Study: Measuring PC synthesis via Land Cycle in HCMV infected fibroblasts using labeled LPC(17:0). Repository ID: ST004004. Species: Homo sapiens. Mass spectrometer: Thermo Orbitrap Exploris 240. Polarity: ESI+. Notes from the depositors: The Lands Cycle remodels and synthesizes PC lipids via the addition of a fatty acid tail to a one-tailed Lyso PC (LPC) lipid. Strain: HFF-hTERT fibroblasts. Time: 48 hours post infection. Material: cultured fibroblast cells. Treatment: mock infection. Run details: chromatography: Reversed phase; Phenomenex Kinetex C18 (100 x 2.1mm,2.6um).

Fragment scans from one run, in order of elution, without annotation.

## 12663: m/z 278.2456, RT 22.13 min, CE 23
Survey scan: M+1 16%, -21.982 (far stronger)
278.245; I=999 / 185.080; I=199 / 211.959; I=195 / 129.057; I=185 / 139.118; I=173

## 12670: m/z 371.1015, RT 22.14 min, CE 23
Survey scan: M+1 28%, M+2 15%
355.070; I=999 / 285.009; I=350 / 92.074; I=284 / 295.080; I=227

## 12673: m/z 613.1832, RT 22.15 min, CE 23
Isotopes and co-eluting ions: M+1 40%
357.067; I=999 / 358.068; I=948 / 356.071; I=715 / 134.846; I=364 / 489.072; I=363 / 64.899; I=362 / 69.940; I=337 / 77.082; I=319

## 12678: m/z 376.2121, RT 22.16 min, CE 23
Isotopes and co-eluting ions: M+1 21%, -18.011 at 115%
376.211; I=999 / 186.816; I=246 / 293.944; I=230 / 60.978; I=213 / 67.960; I=210 / 87.091; I=201

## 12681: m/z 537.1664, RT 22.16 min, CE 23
299.061; I=999 / 159.086; I=878 / 412.021; I=811 / 81.981; I=788 / 155.862; I=767 / 105.856; I=733

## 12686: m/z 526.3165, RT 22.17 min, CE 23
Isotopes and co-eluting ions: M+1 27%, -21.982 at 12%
456.651; I=999 / 57.991; I=961 / 450.343; I=953 / 88.896; I=912 / 350.948; I=908

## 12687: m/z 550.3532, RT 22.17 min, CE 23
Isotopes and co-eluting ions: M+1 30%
102.521; I=999 / 403.153; I=917 / 88.823; I=891 / 335.256; I=859 / 223.377; I=848 / 143.186; I=843

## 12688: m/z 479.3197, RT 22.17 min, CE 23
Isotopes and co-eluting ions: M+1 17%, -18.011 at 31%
102.473; I=999 / 144.297; I=961 / 102.501; I=950 / 152.420; I=947 / 396.615; I=916 / 169.245; I=864 / 111.400; I=841 / 163.145; I=781

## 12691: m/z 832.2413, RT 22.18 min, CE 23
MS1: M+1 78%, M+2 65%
355.070; I=999 / 299.062; I=375 / 221.085; I=230 / 429.088; I=162 / 415.037; I=147 / 281.051; I=128 / 503.108; I=125 / 359.029; I=97 / 239.095; I=92 / 120.003; I=92 / 716.025; I=80 / 295.103; I=79 / 627.752; I=66 / 539.034; I=65 / 177.874; I=63

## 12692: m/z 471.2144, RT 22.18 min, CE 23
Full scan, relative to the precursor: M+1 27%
471.214; I=999 / 393.363; I=58 / 453.554; I=55 / 190.973; I=53 / 281.102; I=53 / 185.926; I=52 / 77.950; I=51

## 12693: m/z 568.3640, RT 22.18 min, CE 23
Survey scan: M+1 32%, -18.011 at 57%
549.619; I=999 / 103.661; I=998 / 61.216; I=905 / 233.504; I=887 / 196.973; I=858 / 62.400; I=772

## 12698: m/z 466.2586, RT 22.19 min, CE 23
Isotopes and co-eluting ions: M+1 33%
102.126; I=999 / 135.981; I=961 / 59.891; I=880 / 67.986; I=864 / 157.836; I=842 / 138.147; I=817 / 136.123; I=773 / 85.882; I=769

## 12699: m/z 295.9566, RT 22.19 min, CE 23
63.204; I=999 / 144.611; I=868 / 58.898; I=865 / 106.786; I=856 / 150.624; I=849 / 94.711; I=811 / 66.668; I=808 / 116.974; I=801

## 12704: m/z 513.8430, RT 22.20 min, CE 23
214.851; I=999 / 201.059; I=941 / 280.007; I=865 / 419.256; I=818 / 114.849; I=811 / 92.023; I=785 / 338.309; I=757 / 326.906; I=754 / 62.092; I=739 / 72.920; I=727 / 351.082; I=726

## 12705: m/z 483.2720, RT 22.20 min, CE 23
89.060; I=999 / 51.681; I=888 / 69.666; I=888 / 130.322; I=850 / 193.451; I=832 / 57.691; I=808 / 344.616; I=779 / 98.482; I=722 / 130.861; I=696 / 130.421; I=689

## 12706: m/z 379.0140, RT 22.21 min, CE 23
89.060; I=999 / 81.057; I=931 / 253.129; I=860 / 60.966; I=851 / 144.016; I=828 / 70.075; I=825

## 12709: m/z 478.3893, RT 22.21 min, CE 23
107.071; I=999 / 330.844; I=944 / 421.469; I=941 / 363.132; I=850 / 355.387; I=848 / 451.295; I=839 / 104.965; I=833 / 54.010; I=832 / 322.846; I=783

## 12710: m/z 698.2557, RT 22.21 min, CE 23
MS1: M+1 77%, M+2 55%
370.123; I=999 / 221.086; I=831 / 419.162; I=660 / 348.391; I=632 / 182.956; I=621 / 239.068; I=587

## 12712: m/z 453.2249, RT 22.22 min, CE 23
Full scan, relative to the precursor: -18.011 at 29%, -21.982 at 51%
453.225; I=999 / 133.992; I=79 / 108.854; I=78 / 369.382; I=74 / 78.900; I=74

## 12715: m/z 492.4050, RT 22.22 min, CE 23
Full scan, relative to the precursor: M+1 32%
112.055; I=999 / 285.961; I=916 / 486.671; I=902 / 380.997; I=896 / 60.932; I=796 / 110.938; I=774

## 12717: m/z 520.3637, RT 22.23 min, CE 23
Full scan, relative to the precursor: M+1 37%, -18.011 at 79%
167.057; I=999 / 466.335; I=865 / 478.582; I=851 / 182.211; I=811 / 103.109; I=805 / 152.190; I=772

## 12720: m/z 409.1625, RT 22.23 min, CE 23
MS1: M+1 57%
409.162; I=999 / 203.884; I=76 / 70.887; I=74 / 363.353; I=71 / 292.110; I=70 / 146.976; I=70 / 330.310; I=66 / 63.930; I=65 / 70.891; I=64

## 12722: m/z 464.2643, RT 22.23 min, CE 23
212.054; I=999 / 276.745; I=852 / 218.248; I=850 / 294.033; I=814 / 340.310; I=789 / 104.125; I=732

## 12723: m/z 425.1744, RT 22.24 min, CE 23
425.175; I=999 / 93.000; I=125 / 342.838; I=115

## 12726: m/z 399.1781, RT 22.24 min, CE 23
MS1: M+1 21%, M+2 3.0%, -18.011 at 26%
399.178; I=999 / 223.249; I=6 / 50.928; I=6

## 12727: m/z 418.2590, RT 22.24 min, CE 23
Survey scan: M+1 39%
69.996; I=999 / 77.003; I=870 / 275.344; I=845 / 350.168; I=829 / 59.011; I=783 / 53.933; I=737

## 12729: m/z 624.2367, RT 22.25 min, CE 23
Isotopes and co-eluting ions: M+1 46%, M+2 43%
295.104; I=999 / 232.751; I=813 / 254.084; I=801 / 112.062; I=755 / 194.118; I=737 / 239.095; I=728 / 141.028; I=719 / 234.898; I=711 / 79.059; I=691

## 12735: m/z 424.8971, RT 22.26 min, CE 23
198.051; I=999 / 52.039; I=914 / 304.856; I=886 / 165.092; I=844 / 212.151; I=811 / 78.942; I=803 / 69.934; I=789 / 213.940; I=754

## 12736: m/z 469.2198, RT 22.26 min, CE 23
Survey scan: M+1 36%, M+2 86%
469.219; I=999 / 151.951; I=100 / 393.297; I=94

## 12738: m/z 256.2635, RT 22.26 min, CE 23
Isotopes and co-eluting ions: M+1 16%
256.263; I=999 / 256.184; I=13

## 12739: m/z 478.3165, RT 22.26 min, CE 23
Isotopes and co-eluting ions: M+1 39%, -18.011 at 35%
97.014; I=999 / 224.163; I=866 / 419.074; I=810 / 291.020; I=797 / 438.278; I=779 / 136.065; I=769

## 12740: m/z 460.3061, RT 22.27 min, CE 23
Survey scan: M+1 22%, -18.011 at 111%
179.983; I=999 / 397.012; I=945 / 420.905; I=902 / 53.982; I=824 / 75.925; I=819 / 112.101; I=818 / 282.047; I=784

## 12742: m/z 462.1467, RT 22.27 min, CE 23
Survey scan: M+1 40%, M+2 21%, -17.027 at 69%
217.799; I=999 / 110.041; I=998 / 258.086; I=933 / 256.744; I=917 / 315.059; I=915 / 281.806; I=899 / 307.089; I=899

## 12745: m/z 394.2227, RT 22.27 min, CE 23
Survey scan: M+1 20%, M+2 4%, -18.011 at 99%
235.017; I=999 / 107.939; I=963 / 244.754; I=963 / 270.732; I=951 / 306.107; I=945

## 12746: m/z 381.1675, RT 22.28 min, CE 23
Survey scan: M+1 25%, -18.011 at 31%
381.167; I=999 / 84.867; I=25 / 200.783; I=23 / 224.860; I=22 / 63.033; I=21 / 64.080; I=21 / 89.987; I=21

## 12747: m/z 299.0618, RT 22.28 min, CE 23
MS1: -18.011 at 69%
299.061; I=999 / 225.127; I=830 / 255.858; I=604 / 58.029; I=593 / 80.974; I=567

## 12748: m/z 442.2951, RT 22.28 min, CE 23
442.296; I=999 / 52.941; I=935 / 178.132; I=852 / 260.277; I=802

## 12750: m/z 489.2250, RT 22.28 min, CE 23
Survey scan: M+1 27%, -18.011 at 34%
489.225; I=999 / 391.277; I=25 / 270.305; I=24 / 181.085; I=23 / 55.033; I=23 / 164.946; I=23 / 138.177; I=21 / 83.888; I=20

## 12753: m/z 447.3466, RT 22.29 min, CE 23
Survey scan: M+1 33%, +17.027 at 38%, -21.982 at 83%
429.146; I=999 / 155.170; I=364 / 118.879; I=353 / 228.224; I=346 / 250.798; I=344 / 127.060; I=341 / 378.384; I=328 / 145.166; I=313

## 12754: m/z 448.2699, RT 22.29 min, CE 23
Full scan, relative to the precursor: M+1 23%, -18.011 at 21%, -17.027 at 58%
97.291; I=999 / 85.750; I=998 / 222.891; I=990 / 102.166; I=987 / 100.462; I=985 / 61.627; I=983 / 84.443; I=981 / 101.675; I=969 / 160.027; I=956 / 235.168; I=927 / 128.432; I=873

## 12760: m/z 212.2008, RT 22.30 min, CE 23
212.201; I=999 / 61.618; I=88 / 55.744; I=80 / 181.469; I=76 / 143.524; I=71 / 63.547; I=70 / 197.836; I=69 / 102.263; I=69

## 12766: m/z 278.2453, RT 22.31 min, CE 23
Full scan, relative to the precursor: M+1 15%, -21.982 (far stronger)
278.246; I=999 / 52.059; I=406 / 185.062; I=386 / 165.912; I=355

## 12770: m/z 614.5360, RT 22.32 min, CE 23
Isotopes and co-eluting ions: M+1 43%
318.242; I=999 / 358.069; I=981 / 365.244; I=913 / 188.109; I=896 / 357.070; I=875 / 359.067; I=854 / 168.120; I=818 / 85.055; I=749

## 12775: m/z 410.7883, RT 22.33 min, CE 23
320.792; I=999 / 338.803; I=896 / 335.330; I=514 / 230.229; I=473

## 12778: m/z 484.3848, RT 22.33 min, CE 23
467.355; I=999 / 288.180; I=836 / 481.099; I=800 / 270.859; I=763 / 174.872; I=726 / 358.369; I=717 / 178.036; I=713 / 268.301; I=703 / 162.973; I=679

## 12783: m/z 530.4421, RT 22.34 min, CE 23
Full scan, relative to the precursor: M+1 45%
391.842; I=999 / 123.049; I=922 / 194.870; I=919 / 78.871; I=866 / 201.796; I=829

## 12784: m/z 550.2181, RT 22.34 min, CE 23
122.731; I=999 / 78.726; I=981 / 58.871; I=956 / 108.484; I=935 / 166.195; I=898 / 530.401; I=892 / 152.338; I=869 / 116.374; I=849 / 88.227; I=845 / 58.795; I=840 / 144.672; I=838 / 414.446; I=817

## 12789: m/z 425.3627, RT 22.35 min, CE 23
425.363; I=999 / 207.080; I=268 / 273.720; I=267 / 139.118; I=246 / 196.936; I=242 / 167.986; I=239 / 202.041; I=234 / 91.914; I=230 / 342.731; I=206

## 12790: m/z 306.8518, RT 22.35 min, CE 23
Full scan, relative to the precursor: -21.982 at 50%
306.852; I=999 / 164.920; I=884 / 81.072; I=89 / 80.870; I=77

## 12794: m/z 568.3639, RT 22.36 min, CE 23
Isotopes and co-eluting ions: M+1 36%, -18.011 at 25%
87.966; I=999 / 217.235; I=912 / 285.751; I=855 / 345.821; I=850 / 118.843; I=838

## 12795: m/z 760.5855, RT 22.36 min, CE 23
299.062; I=999 / 184.073; I=920 / 505.107; I=745 / 301.058; I=702 / 431.086; I=644 / 429.089; I=544 / 300.062; I=513 / 355.071; I=428 / 281.052; I=403 / 282.051; I=387 / 356.070; I=369 / 417.034; I=359 / 430.090; I=343 / 416.037; I=340 / 221.085; I=331 / 504.108; I=326 / 415.035; I=288 / 503.109; I=285

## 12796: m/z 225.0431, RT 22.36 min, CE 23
225.043; I=999 / 51.074; I=302

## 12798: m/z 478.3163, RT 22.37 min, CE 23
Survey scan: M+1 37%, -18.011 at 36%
470.553; I=999 / 125.984; I=971 / 154.998; I=897 / 55.029; I=848 / 68.987; I=790 / 171.219; I=782

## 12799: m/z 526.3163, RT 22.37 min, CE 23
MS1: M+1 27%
299.170; I=999 / 63.969; I=898 / 373.666; I=894 / 162.975; I=808 / 250.893; I=766 / 65.006; I=670

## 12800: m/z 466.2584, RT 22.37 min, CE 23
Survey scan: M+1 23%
452.083; I=999 / 232.867; I=784 / 440.317; I=782 / 61.890; I=761 / 248.875; I=750

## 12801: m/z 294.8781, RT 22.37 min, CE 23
164.920; I=999 / 226.892; I=409 / 58.075; I=314 / 271.277; I=281 / 284.973; I=270 / 198.161; I=265 / 71.058; I=244 / 73.053; I=240

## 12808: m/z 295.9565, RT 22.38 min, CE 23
203.085; I=999 / 250.979; I=241 / 90.910; I=230 / 137.949; I=223 / 108.000; I=210

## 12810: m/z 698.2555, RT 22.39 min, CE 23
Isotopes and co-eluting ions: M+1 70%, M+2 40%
295.103; I=999 / 369.122; I=903 / 239.096; I=522 / 221.085; I=500 / 535.900; I=444 / 226.902; I=405

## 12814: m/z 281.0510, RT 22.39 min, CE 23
281.052; I=999 / 260.765; I=320 / 56.273; I=311 / 81.795; I=299 / 79.206; I=288 / 123.591; I=286

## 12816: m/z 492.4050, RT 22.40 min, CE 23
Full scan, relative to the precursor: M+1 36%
299.028; I=999 / 400.019; I=932 / 78.007; I=872 / 88.025; I=822 / 363.844; I=795

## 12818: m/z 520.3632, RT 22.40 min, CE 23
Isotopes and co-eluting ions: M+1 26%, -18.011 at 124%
168.656; I=999 / 55.890; I=971 / 187.689; I=896 / 236.570; I=841 / 252.319; I=832 / 90.586; I=814 / 56.661; I=808 / 68.948; I=802 / 165.301; I=791

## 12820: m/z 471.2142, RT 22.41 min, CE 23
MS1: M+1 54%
471.215; I=999 / 264.325; I=144 / 89.980; I=120 / 188.883; I=115

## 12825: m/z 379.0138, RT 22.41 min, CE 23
75.089; I=999 / 97.906; I=912 / 84.221; I=871 / 118.513; I=835 / 109.738; I=804 / 64.647; I=793 / 143.855; I=793 / 63.767; I=740

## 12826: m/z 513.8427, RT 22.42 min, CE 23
467.124; I=999 / 255.163; I=923 / 280.064; I=882 / 127.055; I=829

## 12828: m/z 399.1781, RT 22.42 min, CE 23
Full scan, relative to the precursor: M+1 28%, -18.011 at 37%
399.178; I=999 / 80.870; I=12 / 187.939; I=12 / 58.051; I=12 / 294.156; I=11 / 135.024; I=11 / 57.062; I=11 / 164.131; I=10

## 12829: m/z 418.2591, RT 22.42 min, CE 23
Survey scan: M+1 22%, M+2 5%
171.099; I=999 / 155.174; I=876 / 58.910; I=845 / 59.958; I=835 / 64.001; I=823

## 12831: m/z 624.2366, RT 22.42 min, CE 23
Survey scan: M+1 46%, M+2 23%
239.095; I=999 / 353.896; I=731 / 112.948; I=608 / 416.790; I=604 / 322.208; I=592 / 333.056; I=572 / 308.975; I=564 / 77.931; I=529 / 66.941; I=524

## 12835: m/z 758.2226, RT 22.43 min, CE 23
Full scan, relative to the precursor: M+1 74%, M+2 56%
299.062; I=999 / 429.088; I=574 / 503.107; I=474 / 415.037; I=450 / 355.070; I=419 / 281.051; I=386 / 359.029; I=364 / 221.085; I=208 / 239.095; I=181 / 341.019; I=152 / 149.045; I=94 / 758.222; I=93 / 295.104; I=81 / 225.043; I=71 / 167.056; I=66 / 475.004; I=48 / 250.727; I=41

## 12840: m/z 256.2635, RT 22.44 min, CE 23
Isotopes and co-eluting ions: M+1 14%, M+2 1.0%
256.263; I=999 / 194.009; I=7

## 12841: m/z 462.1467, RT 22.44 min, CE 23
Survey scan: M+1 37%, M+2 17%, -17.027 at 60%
381.326; I=999 / 290.306; I=941 / 144.974; I=867 / 458.512; I=801 / 423.110; I=778

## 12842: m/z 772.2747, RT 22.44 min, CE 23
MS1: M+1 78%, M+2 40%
184.074; I=999 / 469.048; I=940 / 534.518; I=939 / 260.216; I=837

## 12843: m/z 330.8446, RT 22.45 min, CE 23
197.704; I=999 / 195.307; I=928 / 237.298; I=904 / 108.812; I=858 / 92.781; I=847 / 77.827; I=839 / 118.329; I=828 / 117.815; I=825 / 162.901; I=823 / 71.092; I=819 / 51.618; I=819 / 56.512; I=800 / 112.620; I=794 / 125.181; I=780 / 125.816; I=766

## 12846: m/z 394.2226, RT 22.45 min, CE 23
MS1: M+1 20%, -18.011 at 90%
164.921; I=999 / 83.117; I=951 / 125.892; I=908 / 50.920; I=867

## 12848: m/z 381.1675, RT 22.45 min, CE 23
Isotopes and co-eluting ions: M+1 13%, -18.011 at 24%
381.167; I=999 / 149.940; I=40 / 88.030; I=30
